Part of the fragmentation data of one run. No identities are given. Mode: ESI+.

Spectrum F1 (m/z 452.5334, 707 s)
449.283 80
428.759 85
390.402 86
385.182 69
384.198 78
382.297 75
265.978 100
226.954 75
206.967 71
81.044 71

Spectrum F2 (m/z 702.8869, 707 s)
700.578 21
566.882 26
551.326 15
498.900 31
495.269 17
439.205 15
430.912 88
362.924 28
226.951 100
158.963 38

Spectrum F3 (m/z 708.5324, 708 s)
664.451 28
663.456 60
552.340 14
551.326 57
497.275 14
496.272 20
495.265 100
439.199 15
383.144 14
265.962 20

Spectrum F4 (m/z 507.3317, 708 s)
507.325 100
505.542 13
492.479 12
466.498 14
441.294 33
438.233 10
437.238 33
369.192 9
282.319 10
264.269 26

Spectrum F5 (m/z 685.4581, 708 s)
683.432 100
681.421 6
665.458 6
664.458 7
538.798 6
379.923 6
303.802 6
271.174 6
226.950 12
144.075 6

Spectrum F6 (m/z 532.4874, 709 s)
530.526 46
530.321 70
529.823 61
529.399 32
529.322 44
464.782 30
284.294 52
254.152 28
228.961 27
226.953 100

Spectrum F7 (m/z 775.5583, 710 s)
772.484 29
771.484 30
707.449 10
520.293 11
519.293 25
498.309 22
497.308 100
245.103 14
226.952 14
108.078 17

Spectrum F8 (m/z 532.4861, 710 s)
529.399 31
491.385 35
449.400 30
430.938 23
428.285 24
318.819 24
284.297 52
226.954 100
217.115 27
212.069 27

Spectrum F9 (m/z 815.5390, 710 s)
813.640 6
685.426 9
286.263 5
227.056 5
226.952 6
151.131 25
150.128 100
135.108 6
134.092 5
124.901 5

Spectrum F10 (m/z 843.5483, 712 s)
797.505 7
778.546 6
777.537 20
776.536 62
775.533 100
519.295 12
498.316 6
497.307 13
299.076 7
183.060 5

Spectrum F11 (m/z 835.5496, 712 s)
771.483 4
702.854 3
685.439 5
566.882 4
430.906 3
362.925 4
226.950 15
174.127 3
174.081 12
173.078 100

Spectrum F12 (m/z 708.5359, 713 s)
665.457 12
664.456 44
663.453 100
608.394 8
607.389 14
552.329 12
551.327 37
496.267 23
495.266 77
439.202 20

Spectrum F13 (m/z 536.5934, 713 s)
534.824 43
534.565 40
534.486 100
494.530 44
492.549 37
284.297 66
266.959 30
265.964 53
184.163 31
98.107 31

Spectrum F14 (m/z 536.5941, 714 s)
534.487 100
533.537 40
516.465 26
454.494 31
414.327 26
304.825 28
297.160 28
284.294 68
265.961 54
226.951 34

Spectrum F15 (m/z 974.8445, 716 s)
770.841 19
702.863 27
566.894 21
430.915 19
362.928 47
315.226 32
315.108 46
309.127 41
270.977 21
226.951 100

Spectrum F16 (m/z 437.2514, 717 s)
435.445 52
435.217 77
434.755 39
434.332 35
434.284 100
375.213 43
273.252 33
242.285 36
226.951 46
111.114 44

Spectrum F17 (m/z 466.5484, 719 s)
464.525 63
464.303 89
463.779 43
463.302 48
463.275 100
265.963 46
242.287 34
226.951 46
177.116 37
158.964 50

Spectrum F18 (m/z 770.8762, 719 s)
768.742 15
634.881 22
566.881 32
498.900 53
430.913 27
362.928 14
294.945 16
226.954 100
158.962 45
108.081 17

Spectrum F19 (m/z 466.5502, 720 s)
464.318 60
464.290 42
463.784 55
451.470 68
450.464 100
433.446 46
265.962 59
242.283 58
172.208 37
122.097 42

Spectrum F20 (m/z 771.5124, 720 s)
702.860 19
668.458 17
499.900 18
498.899 45
431.912 20
430.917 43
362.927 36
226.952 100
158.965 41
108.081 43

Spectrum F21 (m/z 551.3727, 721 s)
549.464 32
549.429 26
548.499 22
506.892 25
492.546 32
482.269 29
481.264 100
264.275 25
150.130 26
141.048 22

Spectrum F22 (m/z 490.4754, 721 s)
487.324 57
487.269 59
465.781 58
447.222 59
445.284 62
427.133 83
422.125 62
268.300 58
242.285 100
233.108 62

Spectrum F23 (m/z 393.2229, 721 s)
391.253 41
391.190 34
391.145 32
390.174 38
300.805 35
240.992 32
226.948 100
166.084 35
158.966 40
133.085 33

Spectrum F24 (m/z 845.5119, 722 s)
843.595 36
843.522 53
843.472 48
785.653 38
592.269 41
591.254 100
533.269 36
531.243 43
279.086 50
226.950 77

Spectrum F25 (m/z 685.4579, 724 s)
683.696 8
683.434 100
682.396 7
618.409 10
597.353 8
376.204 8
333.951 10
267.148 8
243.939 10
226.948 18

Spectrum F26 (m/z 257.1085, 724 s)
255.191 46
255.121 88
221.133 38
213.145 56
211.122 37
190.894 45
189.081 100
188.095 40
170.098 53
89.094 61

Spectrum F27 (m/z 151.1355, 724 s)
137.106 9
136.105 31
135.104 100
134.095 51
121.087 23
120.079 23
105.072 6
93.076 9
82.115 6
52.905 7

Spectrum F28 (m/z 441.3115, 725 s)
439.332 65
439.237 72
439.191 44
438.500 100
438.241 65
438.214 74
265.959 42
261.135 46
240.146 41
235.121 41

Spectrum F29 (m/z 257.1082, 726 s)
255.283 73
255.188 100
187.056 80
153.840 75
126.136 71
112.106 84

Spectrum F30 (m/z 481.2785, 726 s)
479.243 67
478.509 65
478.242 48
456.184 53
442.300 55
441.299 100
270.270 39
254.283 72
184.893 49
160.903 51

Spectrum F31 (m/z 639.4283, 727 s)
569.312 100
553.300 41
303.156 32
269.309 31
256.183 36
254.282 30
243.120 31
200.110 34
158.962 30
108.078 35

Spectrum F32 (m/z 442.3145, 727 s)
440.316 100
439.249 95
406.714 95
403.290 68
400.222 77
399.241 82
355.254 72
315.154 79
271.147 81
213.186 81

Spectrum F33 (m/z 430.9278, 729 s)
429.321 36
429.244 8
429.213 14
428.726 9
311.312 8
294.936 12
226.951 100
182.896 8
158.963 15
150.128 7

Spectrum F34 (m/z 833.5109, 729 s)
702.862 56
606.281 53
605.272 100
560.241 33
559.227 42
532.245 64
531.240 98
498.903 32
226.950 68
173.082 32

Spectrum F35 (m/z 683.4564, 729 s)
679.505 59
613.339 79
571.487 60
551.091 59
449.135 72
439.203 60
330.093 70
305.156 100
300.974 100
186.080 78

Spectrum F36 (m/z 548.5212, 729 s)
546.490 46
505.540 28
483.838 26
482.260 36
481.258 100
464.533 26
399.176 33
268.296 26
247.236 24
179.179 27

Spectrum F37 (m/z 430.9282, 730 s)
429.314 29
429.172 15
372.250 7
327.199 7
294.946 8
231.080 7
228.956 7
227.956 8
226.952 100
158.964 26

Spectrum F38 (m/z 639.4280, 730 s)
637.417 56
637.395 69
636.423 65
592.292 67
588.373 50
569.314 100
553.300 63
489.320 50
283.266 61
255.231 50

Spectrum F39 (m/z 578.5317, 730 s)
576.492 72
576.383 70
575.400 53
537.574 71
536.576 100
492.552 54
465.378 53
282.315 67
254.284 58
123.121 55

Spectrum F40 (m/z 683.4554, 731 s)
681.444 100
680.445 80
657.421 61
650.956 60
613.344 65
607.394 58
564.547 61
495.263 73
243.127 60
151.137 71

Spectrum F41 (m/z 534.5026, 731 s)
532.975 39
532.547 49
531.366 47
519.144 34
492.543 33
430.913 31
284.292 38
265.961 100
226.948 53
90.977 35

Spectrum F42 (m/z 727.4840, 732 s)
725.443 25
686.444 73
685.435 100
591.503 20
588.511 18
270.329 16
265.965 38
256.264 18
173.081 17
122.097 18

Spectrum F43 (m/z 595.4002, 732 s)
593.377 44
593.276 68
591.858 43
555.438 42
538.593 56
525.285 100
437.232 41
282.312 62
226.951 96
174.093 44

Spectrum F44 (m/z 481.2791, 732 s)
464.529 23
442.301 22
441.300 100
393.223 18
289.296 16
258.275 28
254.281 30
254.140 19
243.946 28
226.951 22

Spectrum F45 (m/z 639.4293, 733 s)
637.421 42
637.307 48
569.309 40
463.307 38
430.916 56
401.936 48
270.987 38
226.949 100
134.999 38
122.094 48

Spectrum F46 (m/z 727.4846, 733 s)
725.449 19
686.446 92
685.439 100
660.422 18
657.359 19
311.214 18
226.952 43
209.034 20
195.100 28
122.106 19

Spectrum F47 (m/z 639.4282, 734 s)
637.431 60
637.389 55
636.590 48
619.290 38
569.314 100
460.317 40
432.906 45
430.915 36
312.296 38
265.967 60

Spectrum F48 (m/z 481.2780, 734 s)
479.536 46
472.450 49
443.301 44
441.303 83
313.081 49
305.044 39
296.327 41
254.280 100
221.148 54
155.941 40

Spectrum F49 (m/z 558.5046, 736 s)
556.719 81
556.538 81
555.443 100
551.884 74
519.501 74
512.490 75
422.893 79
330.841 75
226.960 78
158.964 79

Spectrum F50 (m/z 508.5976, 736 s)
506.556 73
506.521 63
480.377 47
442.302 60
441.888 54
441.296 100
438.235 46
339.168 51
254.287 69
114.089 45

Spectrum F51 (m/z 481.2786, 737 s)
479.543 71
479.308 100
464.519 77
441.297 70
437.227 51
351.147 53
334.223 64
254.275 80
254.146 60
226.124 65

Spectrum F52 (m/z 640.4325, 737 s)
638.902 66
638.672 52
638.398 54
637.403 61
570.320 54
569.320 71
565.701 47
362.924 65
226.948 100
108.082 41

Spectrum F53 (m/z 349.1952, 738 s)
347.163 85
347.135 55
346.801 68
291.136 87
283.224 100
241.842 68
235.097 100
160.136 92

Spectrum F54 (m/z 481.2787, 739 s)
464.527 100
442.307 41
441.300 89
437.224 52
411.222 42
344.932 54
282.327 39
258.288 50
254.288 79
243.955 50

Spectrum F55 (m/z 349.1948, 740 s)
347.254 74
347.169 59
347.124 100
322.118 98
281.231 91
173.076 87
93.895 85

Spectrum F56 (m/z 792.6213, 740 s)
789.451 45
727.475 57
725.510 100
642.514 37
599.160 33
538.964 33
430.925 36
294.938 38
263.084 34
226.947 74

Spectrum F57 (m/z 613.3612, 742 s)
611.420 92
610.363 100
546.487 91
521.218 83
456.278 77
374.326 86
338.827 80
272.976 76
269.992 82
226.952 91

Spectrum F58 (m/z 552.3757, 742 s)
550.624 100
550.335 32
508.543 38
504.238 25
482.267 19
481.255 50
384.197 20
254.283 29
229.238 21
209.042 36

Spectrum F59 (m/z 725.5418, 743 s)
723.513 32
723.292 28
722.483 25
686.437 69
685.434 100
497.314 56
469.278 72
285.239 25
158.962 31
50.969 32

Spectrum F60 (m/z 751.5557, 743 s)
748.628 56
683.417 41
613.331 46
498.310 67
497.309 50
469.269 100
467.544 40
447.903 48
226.951 62
158.964 48

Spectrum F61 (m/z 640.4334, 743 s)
638.680 46
638.588 34
638.356 36
636.588 34
569.313 100
311.294 34
282.314 43
265.966 50
226.953 38
90.981 36

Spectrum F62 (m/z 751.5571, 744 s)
748.852 45
748.612 40
747.840 45
685.437 80
498.309 44
497.306 100
495.285 95
470.277 46
469.277 68
226.949 60

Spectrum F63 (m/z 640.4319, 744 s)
584.312 46
572.542 46
570.316 59
569.304 97
509.552 46
503.433 49
265.963 88
264.280 56
226.952 100
203.037 48

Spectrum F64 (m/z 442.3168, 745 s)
439.248 76
436.237 78
402.003 62
383.238 100
331.170 62
325.975 70
317.083 78
306.129 67
245.059 65
158.960 75

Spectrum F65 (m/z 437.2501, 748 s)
435.711 47
435.349 61
435.184 41
434.287 100
300.967 78
270.329 44
232.987 41
186.181 42
184.889 57
165.856 40

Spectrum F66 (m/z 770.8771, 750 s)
752.607 20
702.876 37
634.877 69
566.895 27
498.901 53
430.915 52
362.923 77
265.965 25
262.254 35
226.952 100

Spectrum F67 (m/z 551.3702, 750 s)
548.500 29
509.547 35
508.542 100
507.308 24
506.269 24
481.260 60
287.156 33
282.314 38
147.002 24
135.011 28

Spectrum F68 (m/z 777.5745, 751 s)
777.574 100
748.193 6
726.474 6
521.332 14
504.886 6
498.335 7
497.320 15
362.941 7
226.961 21
158.964 7

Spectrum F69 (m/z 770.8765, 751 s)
753.628 10
702.886 14
634.900 22
566.908 20
498.917 42
430.929 44
362.943 32
227.960 11
226.960 100
158.969 21

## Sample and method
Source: Cyanobacteria
Instrument: maXis
Preparation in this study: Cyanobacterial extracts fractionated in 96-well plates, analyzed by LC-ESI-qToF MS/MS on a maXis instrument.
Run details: method: LC-ESI-qToF MS/MS, maXis
Dataset: Cyanobacteria
